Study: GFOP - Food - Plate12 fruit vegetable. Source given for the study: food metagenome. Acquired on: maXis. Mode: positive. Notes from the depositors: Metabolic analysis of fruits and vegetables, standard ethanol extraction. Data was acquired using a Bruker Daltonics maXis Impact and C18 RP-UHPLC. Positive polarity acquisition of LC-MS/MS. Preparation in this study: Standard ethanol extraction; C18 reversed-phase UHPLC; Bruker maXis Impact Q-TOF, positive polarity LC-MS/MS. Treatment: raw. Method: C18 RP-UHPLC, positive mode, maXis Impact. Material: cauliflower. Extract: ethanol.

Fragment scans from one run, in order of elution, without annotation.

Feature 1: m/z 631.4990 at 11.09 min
313.277	4
319.226	15
320.231	3
375.253	9
628.429	1
628.602	1
628.759	2
629.104	1
629.484	2
631.498	100

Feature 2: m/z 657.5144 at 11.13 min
179.146	22
303.268	7
313.275	13
319.226	12
331.266	100
332.268	13
375.253	6
405.304	10
655.494	7
657.513	75

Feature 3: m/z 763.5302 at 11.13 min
148.999	75
575.508	100
576.512	51
615.544	14
635.469	55
636.478	28
637.522	40
638.517	12
761.483	30
763.530	61

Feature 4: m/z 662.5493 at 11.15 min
179.145	12
303.272	9
313.276	18
314.279	5
331.267	100
332.268	22
349.277	4
405.303	11
423.317	3
662.549	25

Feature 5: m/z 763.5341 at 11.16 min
148.998	69
575.509	100
576.513	43
615.539	17
635.473	46
636.476	34
637.524	44
638.531	22
761.480	39
763.530	73

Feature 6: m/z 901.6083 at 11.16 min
157.125	2
200.123	2
475.293	2
533.338	2
649.426	4
707.467	4
765.511	2
823.534	2
899.644	4
901.607	100

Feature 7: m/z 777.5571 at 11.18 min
184.075	43
317.252	9
335.262	3
373.280	6
497.315	7
521.313	9
589.523	6
651.507	8
652.509	4
777.558	100

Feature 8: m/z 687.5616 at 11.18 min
179.147	9
303.265	8
331.267	100
332.270	30
339.293	15
405.304	12
423.314	8
684.537	11
685.515	9
687.562	56

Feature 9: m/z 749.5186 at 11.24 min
148.998	100
575.509	60
576.507	17
601.526	25
602.529	13
623.504	54
624.509	19
746.481	16
747.503	11
749.514	91

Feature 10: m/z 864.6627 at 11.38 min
124.087	3
465.320	2
615.546	2
864.664	100

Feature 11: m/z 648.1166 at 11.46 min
380.244	3
389.254	3
467.311	2
505.323	3
563.386	5
648.111	100

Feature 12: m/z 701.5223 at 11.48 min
183.045	9
239.241	8
313.279	8
573.491	10
574.497	8
575.510	100
576.512	38
577.523	32
698.464	12
698.967	8

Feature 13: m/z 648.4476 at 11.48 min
409.262	2
496.330	2
505.341	2
621.425	3
632.772	2
646.529	2
648.448	100

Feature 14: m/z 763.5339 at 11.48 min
148.997	87
184.074	54
575.509	49
615.544	28
635.472	45
636.476	24
637.524	61
638.526	25
761.484	43
763.535	100

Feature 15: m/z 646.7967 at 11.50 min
380.249	67
438.293	100
447.295	68
643.779	79

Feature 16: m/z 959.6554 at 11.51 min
87.045	4
505.341	2
533.328	2
591.379	4
621.419	3
649.414	4
792.583	3
956.642	3
957.672	6
959.650	100

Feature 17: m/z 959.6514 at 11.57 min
115.078	5
649.420	5
957.673	6
959.649	100

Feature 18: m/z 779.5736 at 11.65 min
125.002	6
184.075	100
185.077	10
317.253	6
373.280	6
497.314	11
523.333	7
613.492	6
651.499	5
779.577	62

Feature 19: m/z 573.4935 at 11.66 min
81.073	5
93.073	8
95.087	10
107.088	6
109.103	9
121.101	15
135.119	8
147.118	10
239.245	9
573.495	100

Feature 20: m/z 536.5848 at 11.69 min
282.284	5
284.297	8
426.808	2
522.531	2
536.583	100

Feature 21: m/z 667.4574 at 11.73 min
409.276	2
438.294	3
554.377	2
621.429	2
649.437	2
651.459	2
651.780	4
665.466	2
665.539	2
667.458	100

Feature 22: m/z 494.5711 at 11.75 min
242.287	1
270.322	2
381.806	1
491.306	2
492.306	2
494.572	100

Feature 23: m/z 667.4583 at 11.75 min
148.995	2
389.255	2
394.247	2
409.274	1
467.315	1
505.345	2
621.428	2
651.435	3
665.370	1
667.460	100

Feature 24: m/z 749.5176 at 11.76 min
148.998	89
575.508	15
601.530	27
603.538	16
623.510	49
624.516	17
625.522	19
746.485	32
747.498	100
749.518	72

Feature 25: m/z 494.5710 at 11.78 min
242.290	2
270.316	2
491.311	2
494.572	100

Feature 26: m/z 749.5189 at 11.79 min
148.999	98
469.273	16
575.510	15
601.525	25
623.506	50
624.506	17
625.521	25
746.490	34
747.497	100
749.515	67

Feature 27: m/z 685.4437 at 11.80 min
205.196	1
685.445	100

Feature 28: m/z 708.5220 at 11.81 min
495.273	55
496.278	16
551.334	72
552.337	34
607.399	100
608.402	45
609.406	10
663.463	97
664.465	42
665.468	10

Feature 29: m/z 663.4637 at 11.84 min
383.148	6
439.208	31
440.214	8
495.273	100
496.275	29
551.336	78
552.339	27
607.400	49
608.404	22
663.463	20

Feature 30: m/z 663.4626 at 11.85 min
383.145	6
439.209	23
440.212	8
495.272	100
496.276	32
551.336	60
552.340	24
607.400	41
608.404	13
663.461	16

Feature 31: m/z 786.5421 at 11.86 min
123.093	15
124.089	100
125.084	42
495.272	7
551.338	12
552.342	4
607.401	10
608.399	5
663.463	10
664.465	6

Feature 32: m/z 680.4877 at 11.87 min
495.273	86
496.275	28
551.334	100
552.339	37
607.403	90
608.401	27
663.463	54
664.465	34
677.414	24
678.421	14

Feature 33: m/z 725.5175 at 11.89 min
148.999	63
317.212	17
575.508	14
577.524	15
597.493	20
599.508	20
685.445	100
686.448	37
723.501	28
725.517	30

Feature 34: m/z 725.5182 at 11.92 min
148.999	100
317.212	43
575.508	23
577.527	20
597.493	40
598.498	18
599.507	31
685.446	47
723.504	50
725.519	56

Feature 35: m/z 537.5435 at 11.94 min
281.299	12
282.282	100
283.286	23
299.309	27
300.310	7
535.329	8
537.545	6

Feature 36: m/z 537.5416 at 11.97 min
281.298	18
282.282	100
283.286	19
299.308	27
300.308	5
535.335	4
537.539	4

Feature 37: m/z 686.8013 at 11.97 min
447.298	3
671.123	5
684.455	4
686.804	100

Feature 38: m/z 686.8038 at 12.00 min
417.257	3
475.301	4
615.508	12
616.509	9
617.517	3
670.781	3
686.808	100

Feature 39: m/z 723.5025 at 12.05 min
148.999	100
317.212	28
575.508	18
577.523	25
578.532	10
597.491	30
598.497	12
599.510	25
600.504	11
723.504	34

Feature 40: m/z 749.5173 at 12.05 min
148.999	100
575.516	13
601.526	12
603.547	13
623.514	40
624.510	16
625.525	27
746.491	16
747.502	41
749.516	58

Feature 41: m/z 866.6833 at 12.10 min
593.288	2
866.679	100

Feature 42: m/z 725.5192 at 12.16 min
148.999	100
575.513	15
577.530	24
597.491	27
598.497	11
599.510	26
600.511	17
601.526	12
723.501	36
725.516	47

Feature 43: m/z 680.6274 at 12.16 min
262.256	35
280.266	64
298.277	25
316.288	11
615.503	14
644.598	20
662.615	100
663.620	38
677.421	11
680.626	18

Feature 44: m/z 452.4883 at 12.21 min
115.966	2
200.202	9
226.216	5
228.234	3
449.202	2
450.471	28
452.488	100

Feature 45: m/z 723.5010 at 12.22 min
148.998	100
317.211	45
575.511	15
577.528	27
597.492	31
598.488	11
599.508	28
600.514	14
721.484	12
723.500	51

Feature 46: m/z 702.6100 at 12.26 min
148.999	17
179.144	6
277.218	13
551.509	6
574.495	7
575.506	11
577.522	15
699.491	8
700.506	6
702.610	100

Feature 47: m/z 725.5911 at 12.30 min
148.999	30
317.212	58
318.217	12
575.507	5
577.526	5
597.494	8
599.504	9
600.517	4
723.503	10
725.590	100

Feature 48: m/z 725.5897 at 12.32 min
148.999	23
317.212	70
318.215	15
575.509	4
577.524	4
597.491	7
599.507	6
600.508	3
723.500	8
725.592	100

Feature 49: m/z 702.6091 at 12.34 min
148.999	32
179.145	31
277.217	66
278.222	17
295.231	20
573.492	18
575.513	16
577.527	27
699.500	24
702.609	100

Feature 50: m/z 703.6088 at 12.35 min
148.997	36
179.145	55
277.219	100
278.222	25
295.228	24
409.384	22
575.507	38
577.528	33
578.525	20
703.608	64

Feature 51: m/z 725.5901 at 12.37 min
148.998	14
317.211	66
318.215	14
575.504	3
577.524	3
597.492	5
598.496	2
599.505	5
723.500	6
725.590	100

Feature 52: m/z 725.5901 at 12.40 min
148.998	14
317.211	74
318.214	15
577.523	3
597.488	5
599.504	5
723.499	6
725.590	100

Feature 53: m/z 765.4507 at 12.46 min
317.211	13
323.199	12
465.241	10
487.224	16
637.487	18
638.495	9
725.592	31
726.593	11
763.499	16
765.451	100

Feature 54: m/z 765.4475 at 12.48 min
148.997	5
195.004	6
323.198	14
465.242	9
487.224	13
637.488	8
725.588	13
726.591	8
763.493	10
765.451	100

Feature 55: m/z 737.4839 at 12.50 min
148.998	100
465.242	23
595.475	84
596.484	24
609.469	11
611.471	46
612.475	26
617.458	52
735.459	27
737.483	67

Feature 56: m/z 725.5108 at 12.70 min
148.998	100
575.508	12
577.521	17
596.479	18
597.490	30
598.497	10
599.503	32
600.505	11
723.496	32
725.504	61

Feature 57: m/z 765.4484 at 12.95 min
148.998	5
195.005	4
323.198	16
465.239	11
466.240	4
487.225	15
637.485	5
763.488	5
763.528	4
765.446	100

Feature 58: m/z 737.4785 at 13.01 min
148.999	67
317.208	28
465.241	16
595.472	100
596.476	30
611.464	46
612.473	16
617.453	64
735.453	27
737.486	55

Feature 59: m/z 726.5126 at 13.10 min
148.997	100
575.503	17
577.521	27
597.485	32
598.489	12
599.500	38
600.504	16
723.493	33
724.499	17
726.512	19

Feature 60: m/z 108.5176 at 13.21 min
57.938	95
88.006	100
97.010	48
101.949	96
102.956	49
106.015	51

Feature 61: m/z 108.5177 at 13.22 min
57.939	67
88.008	25
97.010	91
99.949	100
101.951	34
106.015	73
